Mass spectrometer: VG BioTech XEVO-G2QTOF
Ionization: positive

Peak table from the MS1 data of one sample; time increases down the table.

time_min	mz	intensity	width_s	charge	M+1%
3.09	141.054	3.9e2	1	-	-
3.10	169.978	6.0e2	1	-	-
3.10	113.965	5.2e2	4	-	-
3.11	130.161	4.4e2	4	-	-
3.11	277.168	3.8e2	1	-	-
3.12	351.111	4.0e2	2	-	-
3.15	391.096	5.3e2	2	-	-
3.15	146.061	3.6e2	3	-	-
3.15	174.038	6.3e2	3	1	10
3.15	239.048	5.0e2	2	-	-
3.15	211.516	4.8e2	2	-	-
3.15	817.174	4.7e2	2	1	27
3.15	162.038	4.6e2	2	-	-
3.15	190.053	3.7e2	3	-	-
3.15	351.102	4.6e2	2	-	-
3.15	336.120	3.4e2	2	-	-
3.16	498.172	5.4e2	1	1	32
3.16	331.132	4.3e2	1	-	-
3.16	189.048	6.9e2	3	-	-
3.16	171.150	3.8e2	1	-	-
3.16	191.144	3.6e2	1	-	-
3.16	368.104	5.0e2	3	-	-
3.16	331.125	3.7e2	3	-	-
3.17	209.157	4.0e2	2	-	-
3.18	327.203	4.6e2	3	-	-
3.18	502.994	3.6e2	1	-	-
3.19	209.053	4.9e2	1	-	-
3.19	370.111	3.9e2	0	-	-
3.20	89.507	4.2e2	2	-	-
3.21	169.978	5.3e2	3	-	-
3.21	158.004	4.8e2	1	-	-
3.22	193.049	3.6e2	1	-	-
3.24	310.168	4.8e2	2	-	-
3.24	171.995	3.8e2	1	-	-
3.24	158.004	4.1e2	0	-	-
3.24	440.151	3.7e2	1	-	-
3.24	208.064	4.4e2	1	-	-
3.25	113.966	5.3e2	1	-	-
3.25	137.988	3.5e2	1	-	-
3.26	96.962	4.0e2	3	-	-
3.26	112.018	6.1e2	1	-	-
3.27	369.120	7.8e2	1	-	-
3.27	154.991	4.5e2	3	-	-
3.27	112.022	5.3e2	1	-	-
3.28	182.986	6.4e2	3	-	-
3.29	169.978	5.6e2	2	-	-
3.30	369.121	5.0e2	2	-	-
3.30	113.964	4.6e2	4	-	-
3.30	159.964	3.4e2	3	-	-
3.32	158.004	4.6e2	2	-	-
3.32	182.986	6.7e2	15	-	-
3.32	89.508	5.8e2	1	-	-
3.32	171.150	3.7e2	1	-	-
3.32	171.994	5.1e2	3	-	-
3.32	521.202	4.2e2	2	-	-
3.32	154.992	3.8e2	2	-	-
3.33	161.061	5.0e2	2	-	-
3.33	199.988	4.1e2	2	-	-
3.33	96.963	3.9e2	1	-	-
3.33	195.067	4.4e2	1	-	-
3.33	154.990	3.7e2	1	-	-
3.33	112.019	5.0e2	3	-	-
3.34	130.965	8.6e2	1	-	-
3.34	177.055	6.7e2	2	-	-
3.35	406.104	3.4e2	1	-	-
3.35	145.049	3.4e2	1	-	-
3.35	404.159	3.3e2	1	-	-
3.36	176.045	6.2e2	2	-	-
3.36	145.050	4.6e2	2	-	-
3.36	826.170	4.5e2	1	-	-
3.36	209.046	6.0e2	3	-	-
3.36	404.148	3.9e2	1	-	-
3.36	792.224	3.6e2	1	-	-
3.36	147.045	7.4e2	2	-	-
3.36	223.061	5.3e2	1	-	-
3.36	415.589	3.7e2	1	-	-
3.36	404.156	8.0e2	2	-	-
3.36	827.161	6.6e2	1	-	-
3.36	331.119	5.9e2	3	-	-
3.36	609.159	3.4e2	0	-	-
3.37	369.119	8.4e2	2	1	37
3.37	800.716	4.3e2	1	2	100
3.37	440.014	4.2e2	1	-	-
3.37	549.178	3.6e2	1	-	-
3.37	161.062	4.0e2	2	-	-
3.37	171.996	3.8e2	0	-	-
3.37	416.086	3.4e2	1	-	-
3.37	325.112	7.0e2	1	-	-
3.37	609.149	5.7e2	1	-	-
3.37	410.117	4.9e2	1	-	-
3.37	599.166	4.7e2	2	-	-
3.37	602.100	4.3e2	1	1	37
3.37	442.053	3.8e2	3	-	-
3.37	426.093	3.8e2	1	-	-
3.37	800.215	4.8e2	2	-	-
3.37	227.080	4.0e2	2	-	-
3.38	415.090	7.4e2	3	-	-
3.38	827.172	6.1e2	1	1	25
3.38	826.154	3.6e2	2	-	-
3.39	404.160	3.8e2	1	-	-
3.39	176.970	3.5e2	4	-	-
3.39	378.029	5.4e2	1	-	-
3.39	827.181	4.0e2	1	-	-
3.40	378.020	4.9e2	1	-	-
3.40	456.154	4.5e2	1	-	-
3.40	470.163	3.7e2	2	-	-
3.40	262.109	7.3e2	2	-	-
3.40	387.130	4.7e2	1	-	-
3.40	158.005	4.7e2	3	-	-
3.41	130.066	4.3e2	3	-	-
3.41	189.128	7.3e2	3	-	-
3.41	469.161	6.8e2	3	-	-
3.41	112.019	4.5e2	1	-	-
3.41	123.117	4.3e2	1	-	-
3.41	96.962	3.5e2	2	-	-
3.42	89.510	4.4e2	1	-	-
3.42	409.183	3.7e2	0	-	-
3.42	175.149	5.9e2	2	-	-
3.42	469.151	5.9e2	1	-	-
3.42	369.120	3.9e2	1	-	-
3.42	427.123	3.4e2	1	-	-
3.43	225.149	4.5e2	3	1	22
3.43	432.261	6.6e2	2	-	-
3.43	171.151	3.7e2	1	-	-
3.43	193.124	3.5e2	2	-	-
3.43	199.991	3.9e2	2	-	-
3.44	147.045	4.3e2	3	-	-
3.44	167.072	3.8e2	1	-	-
3.44	171.994	4.9e2	2	-	-
3.44	441.053	3.5e2	1	-	-
3.45	355.116	7.0e2	1	-	-
3.45	323.130	4.9e2	2	-	-
3.45	141.964	4.6e2	1	-	-
3.45	177.053	4.0e2	2	-	-
3.45	325.113	3.6e2	1	-	-
3.45	342.144	4.0e2	1	-	-
3.46	89.507	5.8e2	1	-	-
3.46	175.075	6.2e2	1	-	-
3.46	96.962	3.5e2	3	-	-
3.46	137.060	4.4e2	1	-	-
3.46	89.509	3.5e2	1	-	-
3.47	386.123	5.3e2	4	-	-
3.47	177.057	4.6e2	4	-	-
3.47	433.188	4.7e2	0	1	19
3.47	199.988	3.4e2	1	-	-
3.47	425.086	7.2e2	3	-	-
3.47	128.952	7.7e2	7	-	-
3.47	154.990	3.9e2	1	-	-
3.48	404.159	8.2e2	3	-	-
3.48	355.115	4.2e2	1	-	-
3.49	441.055	4.0e2	1	-	-
3.49	89.507	4.0e2	1	-	-
3.50	171.991	3.8e2	1	-	-
3.50	158.004	4.0e2	5	-	-
3.51	169.976	3.6e2	1	-	-
3.51	355.120	7.1e2	2	1	27
3.51	397.168	3.6e2	1	-	-
3.51	177.055	5.4e2	3	-	-
3.52	171.994	3.7e2	1	-	-
3.52	433.189	3.4e2	1	-	-
3.52	503.196	4.9e2	1	-	-
3.52	89.508	4.7e2	3	-	-
3.52	227.156	3.8e2	2	-	-
3.52	341.139	3.7e2	2	-	-
3.53	169.979	4.6e2	1	-	-
3.53	199.989	3.8e2	1	-	-
3.53	171.150	3.4e2	2	-	-
3.53	311.129	5.2e2	2	-	-
3.53	440.117	4.6e2	2	-	-
3.53	225.151	5.5e2	2	-	-
3.54	425.157	4.2e2	1	-	-
3.54	179.143	3.5e2	1	-	-
3.54	163.112	5.4e2	2	-	-
3.54	135.118	4.8e2	2	-	-
3.54	387.209	3.8e2	2	-	-
3.54	149.098	5.9e2	2	-	-
3.54	409.182	5.0e2	1	-	-
3.54	433.267	3.8e2	1	-	-
3.54	171.995	4.3e2	5	-	-
3.55	341.137	3.6e2	1	-	-
3.55	161.134	4.9e2	2	-	-
3.55	149.094	4.2e2	1	-	-
3.56	96.962	3.9e2	2	-	-
3.56	239.071	3.5e2	1	-	-
3.56	171.151	3.8e2	1	-	-
3.57	219.063	4.3e2	1	-	-
3.57	219.102	4.0e2	2	-	-
3.57	161.080	8.4e2	2	-	-
3.58	319.147	3.9e2	1	-	-
3.58	269.061	5.1e2	1	-	-
3.58	452.034	4.5e2	3	-	-
3.59	207.141	8.3e2	1	-	-
3.59	219.060	5.2e2	1	-	-
3.60	237.187	8.1e2	2	-	-
3.60	158.005	4.1e2	2	-	-
3.62	199.989	4.1e2	2	-	-
3.62	215.076	3.4e2	2	-	-
3.64	191.144	8.2e2	3	1	24
3.64	169.978	4.3e2	4	-	-
3.67	199.988	4.0e2	3	-	-
